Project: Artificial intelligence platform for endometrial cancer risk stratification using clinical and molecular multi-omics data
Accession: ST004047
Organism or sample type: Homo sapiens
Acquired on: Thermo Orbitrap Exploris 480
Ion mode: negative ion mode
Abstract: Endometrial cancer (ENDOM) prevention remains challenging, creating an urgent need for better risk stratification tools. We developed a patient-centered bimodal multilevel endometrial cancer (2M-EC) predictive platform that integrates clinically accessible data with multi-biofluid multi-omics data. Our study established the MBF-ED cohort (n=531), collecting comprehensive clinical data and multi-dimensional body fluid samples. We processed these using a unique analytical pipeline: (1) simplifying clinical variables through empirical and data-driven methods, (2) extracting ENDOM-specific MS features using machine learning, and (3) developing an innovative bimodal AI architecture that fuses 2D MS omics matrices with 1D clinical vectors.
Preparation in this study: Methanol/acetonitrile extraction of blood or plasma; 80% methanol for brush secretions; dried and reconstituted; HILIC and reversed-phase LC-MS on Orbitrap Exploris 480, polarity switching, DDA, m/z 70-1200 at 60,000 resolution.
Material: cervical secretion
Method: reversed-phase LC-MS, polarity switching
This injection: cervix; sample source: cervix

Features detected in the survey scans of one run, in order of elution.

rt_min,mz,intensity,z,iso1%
9.14,367.216,1.7e6,-,-
9.14,162.914,1.1e6,-,-
9.14,236.105,8.7e5,-,-
9.14,201.880,8.7e5,-,-
9.14,221.155,8.2e5,-,-
9.14,209.850,6.7e5,-,-
9.15,449.375,2.8e6,-,-
9.15,135.895,1.2e6,-,-
9.15,794.531,6.4e5,-,-
9.15,177.860,6.3e5,-,-
9.15,800.535,5.1e5,-,-
9.16,1062.809,2.6e6,1,53
9.16,353.342,2.3e6,-,-
9.16,361.236,2.3e6,-,-
9.16,581.455,1.8e6,-,-
9.16,364.210,1.4e6,-,-
9.16,439.343,1.3e6,-,-
9.16,512.370,1.2e6,-,-
9.16,116.080,7.6e5,-,-
9.16,403.194,7.4e5,-,-
9.16,160.979,7.0e5,-,-
9.16,1045.803,7.0e5,-,-
9.16,1109.764,6.7e5,-,-
9.16,176.859,5.3e5,-,-
9.16,236.869,4.9e5,-,-
9.17,369.301,1.1e6,-,-
9.17,751.545,1.0e6,-,-
9.17,770.561,6.0e5,-,-
9.18,341.179,2.5e6,-,-
9.18,314.260,2.2e6,-,-
9.18,174.861,6.5e5,-,-
9.18,489.359,4.6e5,-,-
9.18,511.400,4.6e5,-,-
9.19,827.554,1.5e6,-,-
9.21,824.580,2.9e6,1,63
9.21,892.606,1.9e6,1,57
9.21,463.343,1.5e6,1,33
9.21,332.226,1.5e6,-,-
9.21,415.225,1.3e6,-,-
9.21,349.205,1.3e6,-,-
9.21,281.212,1.3e6,-,-
9.21,517.389,1.2e6,1,47
9.21,359.237,1.1e6,-,-
9.21,277.181,7.3e5,-,-
9.21,630.156,5.7e5,-,-
9.21,354.346,5.0e5,-,-
9.21,809.636,4.5e5,-,-
9.21,124.007,4.5e5,-,-
9.22,242.176,1.7e6,-,-
9.22,389.309,1.0e6,1,21
9.22,176.888,4.8e5,-,-
9.22,844.553,3.9e5,-,-
9.22,485.348,3.0e5,-,-
9.23,363.185,1.9e6,-,-
9.23,403.264,1.8e6,1,32
9.23,828.571,1.2e6,1,57
9.23,554.312,1.1e6,-,-
9.23,895.580,1.1e6,1,57
9.23,631.163,6.3e5,-,-
9.23,716.523,5.1e5,-,-
9.23,239.202,4.1e5,-,-
9.23,492.377,3.6e5,-,-
9.23,551.338,3.4e5,-,-
9.23,481.353,3.0e5,-,-
9.24,421.332,1.6e6,1,37
9.24,1024.793,1.2e6,1,50
9.24,323.220,1.1e6,-,-
9.24,998.780,9.1e5,-,-
9.24,321.210,8.4e5,-,-
9.24,916.536,5.5e5,-,-
9.24,647.319,5.4e5,-,-
9.24,158.939,5.1e5,-,-
9.24,236.930,4.6e5,-,-
9.24,327.254,3.1e5,-,-
9.24,227.194,2.9e5,-,-
9.24,459.346,2.8e5,-,-
9.24,305.023,2.7e5,-,-
9.25,308.259,1.1e6,-,-
9.25,385.253,3.3e5,-,-
9.25,521.420,3.0e5,-,-
9.26,89.024,2.8e6,-,-
9.26,847.571,8.5e5,-,-
9.26,790.559,7.6e5,-,-
9.26,194.883,6.5e5,-,-
9.26,792.560,4.9e5,-,-
9.26,339.326,4.6e5,-,-
9.26,313.175,4.1e5,-,-
9.26,132.900,3.8e5,-,-
9.26,586.166,3.3e5,-,-
9.26,72.993,2.6e5,-,-
9.27,299.259,2.2e6,-,-
9.27,285.243,1.8e6,-,-
9.27,200.940,9.7e5,-,-
9.27,496.268,8.5e5,-,-
9.27,459.252,3.6e5,-,-
9.27,98.956,3.5e5,-,-
9.27,239.067,3.4e5,-,-
9.28,490.330,1.9e6,1,36
9.28,295.228,1.9e6,-,-
9.28,165.041,8.0e5,-,-
9.28,499.363,6.5e5,-,-
9.28,376.216,6.2e5,-,-
9.28,100.040,5.7e5,-,-
9.28,672.515,3.7e5,-,-
9.28,87.045,3.4e5,-,-
9.28,857.464,3.1e5,-,-
9.29,573.452,2.2e6,1,36
9.29,223.028,8.8e5,-,-
9.29,385.296,5.6e5,-,-
9.29,220.935,5.4e5,-,-
9.29,238.579,5.3e5,-,-
9.30,341.270,1.6e6,-,-
9.30,367.231,1.6e6,1,39
9.30,130.929,5.9e5,-,-
9.30,277.144,4.4e5,-,-
9.30,283.254,4.3e5,-,-
9.30,520.408,3.4e5,-,-
9.30,95.392,3.0e5,-,-
9.32,766.538,1.7e6,-,-
9.32,1096.761,1.4e6,1,96
9.32,84.801,1.1e6,-,-
9.32,175.889,8.3e5,-,-
9.32,433.332,7.7e5,-,-
9.32,95.281,5.7e5,-,-
9.32,269.240,5.1e5,-,-
9.32,860.527,4.5e5,-,-
9.32,158.987,4.3e5,-,-
9.32,313.238,3.5e5,-,-
9.33,591.463,2.3e6,1,40
9.33,1122.774,1.6e6,1,77
9.33,424.177,8.9e5,-,-
9.33,383.193,8.6e5,-,-
9.33,439.125,7.8e5,-,-
9.33,266.018,5.6e5,-,-
9.33,421.203,5.5e5,-,-
9.33,834.526,5.5e5,-,-
9.33,239.075,3.2e5,-,-
9.33,111.009,2.7e5,-,-
9.34,417.210,2.6e6,-,-
9.34,307.195,9.2e5,-,-
9.34,166.994,5.3e5,-,-
9.34,383.316,4.9e5,-,-
9.34,833.516,3.9e5,-,-
9.35,483.273,2.4e6,1,30
9.35,301.265,1.9e6,-,-
9.35,355.194,1.8e6,-,-
9.35,645.388,1.3e6,-,-
9.35,293.248,1.2e6,-,-
9.35,762.584,1.1e6,-,-
9.35,1041.767,6.6e5,-,-
9.35,87.009,5.8e5,-,-
9.35,367.358,5.0e5,-,-
9.35,489.357,4.0e5,-,-
9.36,601.362,2.1e6,1,32
9.36,874.580,5.5e5,-,-
9.36,131.071,4.3e5,-,-
9.37,434.295,2.4e6,1,29
9.37,765.558,1.1e6,-,-
9.37,534.284,9.4e5,-,-
9.37,374.273,9.2e5,-,-
9.37,172.890,5.2e5,-,-
9.37,648.167,4.6e5,-,-
9.37,295.185,4.1e5,-,-
9.37,97.931,3.5e5,-,-
9.38,687.544,2.3e6,1,41
9.38,480.273,1.8e6,-,-
9.38,418.214,8.6e5,-,-
9.38,435.348,7.8e5,-,-
9.38,857.464,3.9e5,-,-
9.38,180.890,3.7e5,-,-
9.38,75.009,3.5e5,-,-
9.39,761.581,2.4e6,-,-
9.39,848.566,1.6e6,-,-
9.39,100.937,1.4e6,-,-
9.39,519.405,1.1e6,-,-
9.39,241.072,1.1e6,-,-
9.39,774.530,6.0e5,-,-
9.39,117.936,5.5e5,-,-
9.40,764.555,2.5e6,-,-
9.40,851.539,1.5e6,1,63
9.40,203.941,1.0e6,-,-
9.40,800.541,5.0e5,-,-
9.41,117.919,1.7e6,-,-
9.41,337.274,1.0e6,-,-
9.43,156.895,3.0e6,-,-
9.43,506.289,3.0e6,-,-
9.43,283.227,2.8e6,-,-
9.43,295.228,1.7e6,-,-
9.43,313.238,1.6e6,-,-
9.43,126.905,1.0e6,-,-
9.43,162.914,8.0e5,-,-
9.43,877.554,6.4e5,-,-
9.44,117.929,3.0e6,-,-
9.44,248.582,2.8e6,-,-
9.44,237.222,2.6e6,-,-
9.44,337.236,2.2e6,-,-
9.44,381.247,1.8e6,-,-
9.44,957.800,1.7e6,1,46
9.44,114.934,1.7e6,-,-
9.44,133.924,1.4e6,-,-
